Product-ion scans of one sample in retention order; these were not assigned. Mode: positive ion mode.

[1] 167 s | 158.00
peak_mz|rel. int. (%)
125.0027|100
106.9923|28
97.0081|50
78.9977|15

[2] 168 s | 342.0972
peak_mz|rel. int. (%)
342.0971|48
314.1029|10
296.0917|100
268.0963|5
195.0290|20
120.0810|29
107.0495|4
103.0547|13

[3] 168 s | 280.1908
peak_mz|rel. int. (%)
262.1801|100
192.1019|6
166.0864|9
150.0270|4
149.0229|4
138.0549|15
124.0395|57

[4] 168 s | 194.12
peak_mz|rel. int. (%)
194.1175|100
170.9729|7
149.0591|2
142.9780|2
141.9705|3
137.0599|4
135.0441|53
107.0496|14
82.9336|3
58.0660|14

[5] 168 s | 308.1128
peak_mz|rel. int. (%)
308.1133|100
280.1180|42
262.1074|22
252.0502|29
196.0604|12
195.0289|50
194.0446|21
179.0339|15
151.0391|10
86.0971|55

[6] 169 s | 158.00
peak_mz|rel. int. (%)
139.0180|4
125.0027|100
106.9923|27
97.0081|50
78.9976|14

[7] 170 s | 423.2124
peak_mz|rel. int. (%)
423.2140|18
292.1176|51
264.1228|100
208.0605|30
196.0603|24
179.0336|19
69.0706|9
65.9439|6

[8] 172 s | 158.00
peak_mz|rel. int. (%)
139.0181|5
125.0027|100
106.9923|28
97.0081|50
78.9977|15

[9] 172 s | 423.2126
peak_mz|rel. int. (%)
423.2160|20
292.1180|59
264.1229|100
208.0602|31
196.0611|13
179.0343|11
69.0707|7

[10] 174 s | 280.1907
peak_mz|rel. int. (%)
262.1801|100
192.1018|5
166.0863|8
138.0550|14
124.0395|51

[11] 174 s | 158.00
peak_mz|rel. int. (%)
139.0183|5
125.0027|100
106.9923|28
97.0081|47
78.9977|15

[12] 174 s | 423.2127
peak_mz|rel. int. (%)
423.2139|22
292.1178|52
264.1229|100
222.0763|9
208.0605|41
196.0605|5
179.0339|31

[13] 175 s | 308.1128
peak_mz|rel. int. (%)
308.1128|89
280.1181|18
262.1074|19
252.0502|100
196.0605|52
195.0288|44
194.0451|9
179.0339|51
151.0390|45
86.0971|32

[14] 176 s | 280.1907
peak_mz|rel. int. (%)
262.1802|100
192.1020|5
166.0864|8
149.0236|5
138.0550|13
124.0395|46

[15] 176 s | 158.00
peak_mz|rel. int. (%)
139.0184|5
125.0027|100
106.9924|28
97.0081|51
78.9977|14

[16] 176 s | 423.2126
peak_mz|rel. int. (%)
423.2131|20
292.1178|48
264.1230|100
222.0766|9
208.0605|34
196.0598|4
179.0338|28

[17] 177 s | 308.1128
peak_mz|rel. int. (%)
308.1130|96
280.1179|17
262.1074|18
252.0502|100
196.0605|58
195.0288|41
194.0450|10
179.0339|48
151.0390|41
86.0970|32

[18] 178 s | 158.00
peak_mz|rel. int. (%)
139.0182|4
125.0027|100
106.9923|29
97.0081|48
78.9977|15

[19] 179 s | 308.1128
peak_mz|rel. int. (%)
308.1132|100
280.1179|36
262.1074|19
252.0500|24
196.0605|13
195.0288|51
194.0448|21
179.0339|18
151.0388|12
86.0970|63

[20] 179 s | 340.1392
peak_mz|rel. int. (%)
308.1125|100
280.1173|23
195.0288|31
194.0444|15
86.0970|41
69.0705|5

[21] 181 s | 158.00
peak_mz|rel. int. (%)
139.0182|4
125.0028|100
106.9924|27
97.0081|49
78.9977|15

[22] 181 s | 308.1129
peak_mz|rel. int. (%)
308.1129|100
280.1180|23
262.1072|21
252.0503|94
196.0605|49
195.0289|47
194.0450|13
179.0339|51
151.0390|39
86.0971|43

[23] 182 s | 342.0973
peak_mz|rel. int. (%)
342.0973|100
314.1019|10
296.0917|93
281.0681|5
195.0289|41
194.0447|12
120.0810|71
107.0495|6
103.0547|29
79.0550|10

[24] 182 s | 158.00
peak_mz|rel. int. (%)
139.0182|4
125.0028|100
106.9924|28
97.0081|47
78.9977|14

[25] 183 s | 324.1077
peak_mz|rel. int. (%)
301.0614|4
278.1024|79
268.0265|9
260.0917|4
222.0603|4
222.0397|100
212.0374|10
211.0239|54
193.0134|5

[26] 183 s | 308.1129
peak_mz|rel. int. (%)
308.1130|90
280.1180|15
262.1073|20
252.0503|100
196.0606|53
195.0289|39
194.0451|8
179.0339|53
151.0390|46
86.0971|31

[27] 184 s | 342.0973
peak_mz|rel. int. (%)
342.0974|100
314.1022|9
296.0917|97
281.0673|6
195.0289|42
194.0449|16
120.0811|79
107.0496|9
103.0547|30
79.0550|9

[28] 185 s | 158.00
peak_mz|rel. int. (%)
139.0182|5
125.0028|100
106.9924|27
97.0081|46
78.9977|14

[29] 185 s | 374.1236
peak_mz|rel. int. (%)
342.0974|100
296.0918|56
195.0291|24
194.0444|6
120.0811|43
103.0546|15

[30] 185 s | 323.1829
peak_mz|rel. int. (%)
323.1828|100
300.0623|11
221.0538|2
123.1172|3
101.9639|1
98.9840|1
57.9978|1

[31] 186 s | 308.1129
peak_mz|rel. int. (%)
308.1132|100
280.1179|25
262.1075|24
252.0502|81
196.0607|41
195.0288|48
194.0452|14
179.0340|40
151.0391|33
86.0970|38

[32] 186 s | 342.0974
peak_mz|rel. int. (%)
342.0975|98
314.1023|11
296.0919|100
195.0290|45
194.0447|15
139.0391|6
120.0811|80
107.0496|6
103.0547|29
79.0549|9

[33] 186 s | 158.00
peak_mz|rel. int. (%)
139.0182|5
125.0028|100
106.9924|28
97.0082|47
78.9977|15

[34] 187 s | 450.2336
peak_mz|rel. int. (%)
450.2336|36
433.2071|100
389.1804|10
217.1074|13
173.0807|13
155.0704|74
113.0600|8
111.0444|22
83.0497|21
55.0551|12

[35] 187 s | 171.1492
peak_mz|rel. int. (%)
171.1492|100
148.0184|7
144.9661|3
126.9555|4
97.0081|6
89.0715|57
83.0863|17
72.0451|62
69.0706|4
55.0551|11

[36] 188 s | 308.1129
peak_mz|rel. int. (%)
308.1132|100
280.1179|27
262.1077|19
252.0503|76
196.0605|37
195.0290|55
194.0449|14
179.0339|43
151.0392|35
86.0971|41

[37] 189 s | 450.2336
peak_mz|rel. int. (%)
450.2332|33
433.2070|100
389.1784|8
217.1074|14
173.0811|15
155.0703|75
113.0600|8
111.0445|18
83.0497|18
55.0553|11

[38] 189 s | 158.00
peak_mz|rel. int. (%)
139.0184|5
125.0028|100
106.9924|27
97.0081|48
78.9977|13

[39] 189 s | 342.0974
peak_mz|rel. int. (%)
342.0972|98
314.1017|10
296.0919|100
195.0285|36
194.0449|12
120.0810|75
107.0497|9
103.0547|37
79.0549|11

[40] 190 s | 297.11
peak_mz|rel. int. (%)
297.1123|100
283.0302|27
281.0507|14
279.0645|12
267.1014|36
266.9991|39
266.0941|6
225.0430|11
91.0581|24
73.0475|16

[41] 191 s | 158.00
peak_mz|rel. int. (%)
139.0181|5
125.0027|100
106.9923|26
97.0081|47
78.9977|13

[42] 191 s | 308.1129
peak_mz|rel. int. (%)
308.1135|100
280.1167|30
262.1093|20
252.0502|61
196.0607|31
195.0288|53
194.0452|15
179.0337|28
151.0391|31
86.0971|45

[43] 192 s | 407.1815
peak_mz|rel. int. (%)
407.1817|100
308.1143|19
294.0974|10
262.1074|18
252.0512|8
248.0918|27
195.0293|13
194.0447|21
179.0335|14
72.0816|12

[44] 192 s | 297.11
peak_mz|rel. int. (%)
297.1122|100
283.0307|21
281.0511|11
267.1016|36
266.9993|33
266.0939|6
225.0430|9
178.0780|5
91.0582|18
73.0475|11

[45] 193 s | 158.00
peak_mz|rel. int. (%)
139.0182|4
125.0027|100
106.9923|26
97.0081|46
78.9977|14

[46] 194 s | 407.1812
peak_mz|rel. int. (%)
407.1827|100
308.1122|20
280.1185|7
262.1076|7
250.1066|7
248.0918|37
195.0283|8
194.0448|19
179.0336|8
86.0972|9

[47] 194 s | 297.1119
peak_mz|rel. int. (%)
297.1120|100
283.0309|3
267.1014|38
266.9996|4
266.0936|7
238.0984|3
237.0910|2
223.0749|3
193.1009|4
178.0773|6

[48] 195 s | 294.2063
peak_mz|rel. int. (%)
276.1957|100
192.1019|9
166.0862|11
152.0708|6
138.0549|10
124.0396|64
69.0705|10

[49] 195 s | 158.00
peak_mz|rel. int. (%)
139.0182|5
125.0027|100
106.9924|26
97.0081|44
78.9977|15

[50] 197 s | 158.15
peak_mz|rel. int. (%)
139.0180|5
125.0028|100
106.9924|28
102.0918|24
97.0081|49
78.9977|15
57.0708|8

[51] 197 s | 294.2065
peak_mz|rel. int. (%)
276.1959|100
192.1021|8
166.0864|12
138.0550|11
124.0395|57
69.0706|9

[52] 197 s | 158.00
peak_mz|rel. int. (%)
139.0182|5
125.0028|100
106.9924|28
102.0918|31
97.0081|49
78.9977|14
57.0707|10

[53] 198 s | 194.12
peak_mz|rel. int. (%)
194.1176|100
170.9729|5
141.9705|2
135.0442|51
107.0495|13
58.0660|15

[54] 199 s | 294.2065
peak_mz|rel. int. (%)
276.1960|100
192.1021|7
166.0864|11
152.0704|5
138.0551|11
124.0396|54
69.0707|8

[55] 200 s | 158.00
peak_mz|rel. int. (%)
139.0182|5
125.0028|100
106.9924|30
102.0918|16
97.0082|51
78.9977|14
57.0708|4

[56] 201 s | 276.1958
peak_mz|rel. int. (%)
276.1958|100
192.1019|8
166.0862|10
152.0711|5
138.0549|11
124.0395|53
69.0706|8

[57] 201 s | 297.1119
peak_mz|rel. int. (%)
297.1122|100
283.0306|17
281.0515|10
267.1016|35
266.9991|31
266.0939|7
225.0430|9
178.0774|5
91.0581|19
73.0475|12

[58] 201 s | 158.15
peak_mz|rel. int. (%)
139.0183|5
125.0028|100
106.9924|27
102.0918|9
97.0081|51
78.9977|14

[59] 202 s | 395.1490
peak_mz|rel. int. (%)
395.1495|24
377.1388|50
359.1279|17
347.1277|35
335.1277|65
307.1328|20
289.1224|40
235.0752|16
81.0706|100
79.0549|32

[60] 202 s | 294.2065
peak_mz|rel. int. (%)
276.1959|100
192.1018|8
166.0863|10
152.0708|5
138.0551|12
124.0395|62
69.0707|9

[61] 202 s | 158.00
peak_mz|rel. int. (%)
139.0183|5
125.0028|100
106.9924|28
102.0919|8
97.0082|48
78.9977|15

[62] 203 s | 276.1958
peak_mz|rel. int. (%)
276.1961|100
192.1020|6
166.0865|8
152.0708|4
138.0551|10
124.0396|47
69.0707|6

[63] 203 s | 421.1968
peak_mz|rel. int. (%)
421.1972|100
308.1134|39
264.1230|10
262.1078|51
208.0610|14
196.0609|14
194.0448|18
179.0343|14
86.0971|17
65.9460|20

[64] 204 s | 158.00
peak_mz|rel. int. (%)
139.0183|5
125.0028|100
106.9924|29
102.0919|5
97.0082|51
78.9977|15

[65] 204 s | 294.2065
peak_mz|rel. int. (%)
276.1961|100
192.1020|7
166.0864|11
138.0552|11
124.0396|52
69.0708|8

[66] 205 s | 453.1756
peak_mz|rel. int. (%)
453.1757|100
409.1503|9
281.1019|9
237.0759|13
193.0497|32
155.0704|41
149.0235|45
111.0444|7
83.0498|11
55.0551|7

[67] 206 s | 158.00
peak_mz|rel. int. (%)
139.0182|6
125.0028|100
106.9924|28
102.0919|5
97.0081|52
78.9977|15

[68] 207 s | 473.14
peak_mz|rel. int. (%)
473.1447|100
429.1187|24
385.0923|20
359.0764|8
341.0665|7
193.0499|25
175.0396|3
149.0236|68
121.0287|7
65.0394|4

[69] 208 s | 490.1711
peak_mz|rel. int. (%)
473.1446|100
429.1182|22
385.0917|15
193.0498|22
149.0235|58
121.0285|5

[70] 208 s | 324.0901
peak_mz|rel. int. (%)
324.0902|100
296.0951|10
278.0854|7
268.0274|54
240.0324|6
222.0221|17
212.0378|59
211.0061|16
179.0578|7
67.0128|6

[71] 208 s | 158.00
peak_mz|rel. int. (%)
139.0182|5
125.0028|100
106.9924|27
97.0082|50
78.9977|14

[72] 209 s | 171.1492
peak_mz|rel. int. (%)
171.1493|100
148.0183|8
126.9557|4
97.0081|7
89.0716|61
83.0863|15
72.0452|58
69.0707|4
65.9475|6
55.0551|9

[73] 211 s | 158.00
peak_mz|rel. int. (%)
139.0183|5
125.0028|100
106.9924|28
97.0082|52
78.9977|16

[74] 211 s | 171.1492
peak_mz|rel. int. (%)
171.1494|100
148.0186|6
144.9659|3
97.0082|5
89.0716|58
83.0863|15
72.0452|55
69.0706|5
65.9464|6
55.0551|9

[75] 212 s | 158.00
peak_mz|rel. int. (%)
139.0182|5
125.0028|100
106.9924|29
97.0081|51
78.9977|16

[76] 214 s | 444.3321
peak_mz|rel. int. (%)
444.3321|72
426.3217|15
132.1021|52
95.0860|8
93.0702|5
86.0971|100
69.0706|8

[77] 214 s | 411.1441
peak_mz|rel. int. (%)
411.1441|100
393.1319|11
365.1386|15
335.0766|25
317.0661|43
289.0710|34
229.0498|35
211.0390|77
183.0446|12
61.0292|11

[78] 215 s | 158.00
peak_mz|rel. int. (%)
139.0183|4
125.0028|100
106.9924|28
97.0081|48
78.9977|14

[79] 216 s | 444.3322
peak_mz|rel. int. (%)
444.3323|73
426.3217|38
277.2166|9
132.1021|53
95.0861|12
86.0971|100
81.0706|8
79.0548|6
69.0707|10
67.0550|6

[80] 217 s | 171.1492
peak_mz|rel. int. (%)
171.1493|100
148.0186|7
130.0080|3
126.9557|4
97.0081|6
89.0716|57
83.0863|15
72.0452|55
69.0706|3
55.0552|11

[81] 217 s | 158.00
peak_mz|rel. int. (%)
139.0184|5
125.0028|100
106.9924|28
97.0081|50
78.9977|16

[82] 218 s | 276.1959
peak_mz|rel. int. (%)
276.1960|100
192.1019|8
166.0865|12
152.0707|5
138.0550|10
124.0396|55
69.0707|10

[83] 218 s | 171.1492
peak_mz|rel. int. (%)
171.1493|100
148.0184|6
130.0078|3
120.0237|3
97.0081|6
89.0716|58
83.0863|14
72.0452|54
69.0706|4
55.0551|11

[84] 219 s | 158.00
peak_mz|rel. int. (%)
139.0183|5
125.0028|100
106.9924|28
97.0082|51
78.9978|15

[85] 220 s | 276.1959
peak_mz|rel. int. (%)
276.1960|100
192.1020|11
166.0864|14
152.0707|5
138.0551|15
124.0396|64
69.0707|11

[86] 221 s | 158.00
peak_mz|rel. int. (%)
139.0182|5
125.0028|100
106.9924|28
97.0082|48
78.9978|15

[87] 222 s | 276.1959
peak_mz|rel. int. (%)
276.1960|100
192.1019|9
166.0863|11
152.0708|7
138.0551|17
124.0396|68
69.0707|10

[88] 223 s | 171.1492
peak_mz|rel. int. (%)
171.1493|100
148.0185|8
130.0082|4
126.9557|3
97.0081|6
89.0716|60
83.0862|15
72.0452|55
69.0707|4
55.0551|11

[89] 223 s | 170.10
peak_mz|rel. int. (%)
170.0965|100
146.9803|8
146.9614|39
128.9713|3
128.9510|40
114.9718|3
93.0579|20
92.0501|16
88.9689|6
55.9353|9

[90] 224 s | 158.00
peak_mz|rel. int. (%)
139.0184|5
125.0028|100
106.9925|28
97.0082|50
78.9977|14

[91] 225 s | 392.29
peak_mz|rel. int. (%)
168.0373|8
167.0341|18
150.0269|53
149.0235|100
72.0897|6
71.0864|18
57.0708|14

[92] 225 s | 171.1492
peak_mz|rel. int. (%)
171.1494|100
148.0186|8
126.9556|3
97.0083|6
89.0716|57
83.0863|12
72.0452|52
69.0707|4
65.9458|4
55.0551|9

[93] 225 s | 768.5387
peak_mz|rel. int. (%)
393.2860|53
376.2601|100
302.1862|7
209.1281|8
57.0708|17

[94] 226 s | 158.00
peak_mz|rel. int. (%)
139.0182|5
125.0028|100
106.9924|27
97.0082|46
78.9978|16

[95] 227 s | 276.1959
peak_mz|rel. int. (%)
276.1964|100
192.1021|8
166.0863|12
152.0711|5
138.0550|15
124.0396|63
69.0707|10

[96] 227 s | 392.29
peak_mz|rel. int. (%)
168.0375|6
167.0341|14
150.0269|48
149.0236|100
72.0897|7
71.0863|20
57.0708|13

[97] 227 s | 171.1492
peak_mz|rel. int. (%)
171.1494|100
148.0186|7
130.0082|3
97.0082|4
89.0716|59
83.0863|16
72.0452|60
69.0708|5
67.0794|3
55.0551|11

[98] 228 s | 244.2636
peak_mz|rel. int. (%)
244.2639|100
85.1020|5
71.0864|7
65.9471|6
62.0610|16
57.0708|14

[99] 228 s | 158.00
peak_mz|rel. int. (%)
139.0184|5
125.0028|100
106.9924|27
97.0082|48
78.9977|14

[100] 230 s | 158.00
peak_mz|rel. int. (%)
139.0184|5
125.0029|100
106.9925|29
97.0082|49
78.9978|15

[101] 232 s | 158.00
peak_mz|rel. int. (%)
139.0183|5
125.0028|100
106.9925|29
97.0082|47
78.9978|15

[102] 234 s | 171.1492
peak_mz|rel. int. (%)
171.1493|100
148.0185|7
130.0081|4
97.0082|6
89.0716|64
83.0863|18
72.0452|58
69.0709|4
65.9453|6
55.0551|11

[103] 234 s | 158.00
peak_mz|rel. int. (%)
139.0183|4
125.0029|100
106.9925|30
97.0082|50
78.9978|15

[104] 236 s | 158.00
peak_mz|rel. int. (%)
139.0182|5
125.0028|100
106.9925|31
97.0082|51
78.9978|14

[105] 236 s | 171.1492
peak_mz|rel. int. (%)
171.1493|100
148.0184|8
126.9555|3
97.0082|6
89.0716|61
83.0863|14
72.0452|61
69.0705|3
55.0552|11

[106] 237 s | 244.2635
peak_mz|rel. int. (%)
244.2637|100
226.2525|1
141.0909|1
127.1056|1
85.1019|1
71.0863|4
62.0609|10
57.0708|11

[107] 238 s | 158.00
peak_mz|rel. int. (%)
139.0184|5
125.0029|100
106.9925|29
97.0082|48
78.9978|16

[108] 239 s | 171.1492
peak_mz|rel. int. (%)
171.1494|100
148.0186|8
97.0082|6
94.0611|4
93.0579|4
89.0716|64
83.0863|15
72.0452|55
69.0706|4
55.0552|9

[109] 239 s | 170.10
peak_mz|rel. int. (%)
170.0966|100
153.0703|1
146.9805|2
146.9615|12
128.9510|14
114.9719|1
93.0579|21
92.0501|14
88.9690|2
55.9353|3

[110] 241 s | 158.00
peak_mz|rel. int. (%)
139.0184|5
125.0029|100
106.9925|28
97.0082|48
78.9978|16

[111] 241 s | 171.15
peak_mz|rel. int. (%)
171.1494|100
148.0185|6
126.9557|3
97.0083|4
93.0580|3
89.0716|60
83.0862|14
72.0452|60
69.0706|4
55.0551|11

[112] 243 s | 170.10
peak_mz|rel. int. (%)
170.0965|100
146.9801|3
146.9615|19
128.9510|21
114.9717|2
93.0579|21
92.0501|13
88.9690|2
65.9441|2
55.9353|4

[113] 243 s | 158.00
peak_mz|rel. int. (%)
125.0028|100
106.9924|27
97.0082|48
78.9978|14

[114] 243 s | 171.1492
peak_mz|rel. int. (%)
171.1494|100
148.0187|7
130.0081|3
97.0084|4
94.0612|3
89.0716|64
83.0863|15
72.0452|56
55.0552|11

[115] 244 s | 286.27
peak_mz|rel. int. (%)
268.2637|100
100.0764|17
86.0608|15
57.0708|8

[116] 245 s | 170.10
peak_mz|rel. int. (%)
170.0966|100
146.9804|4
146.9615|20
128.9510|24
114.9722|1
93.0579|20
92.0501|13
88.9690|3
55.9353|5

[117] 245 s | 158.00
peak_mz|rel. int. (%)
139.0183|5
125.0028|100
106.9924|27
97.0082|50
78.9978|14

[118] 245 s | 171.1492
peak_mz|rel. int. (%)
171.1493|100
148.0184|7
126.9556|3
97.0082|6
94.0612|3
89.0716|58
83.0863|15
72.0452|56
69.0706|3
55.0551|9

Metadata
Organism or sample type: Epicoccum nigrum
Mass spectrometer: Q Exactive Plus
Preparation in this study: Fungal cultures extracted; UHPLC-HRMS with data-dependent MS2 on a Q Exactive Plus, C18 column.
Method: UHPLC-HRMS ddMS2 C18 Q Exactive Plus
Project: environmental fungi dataset 01
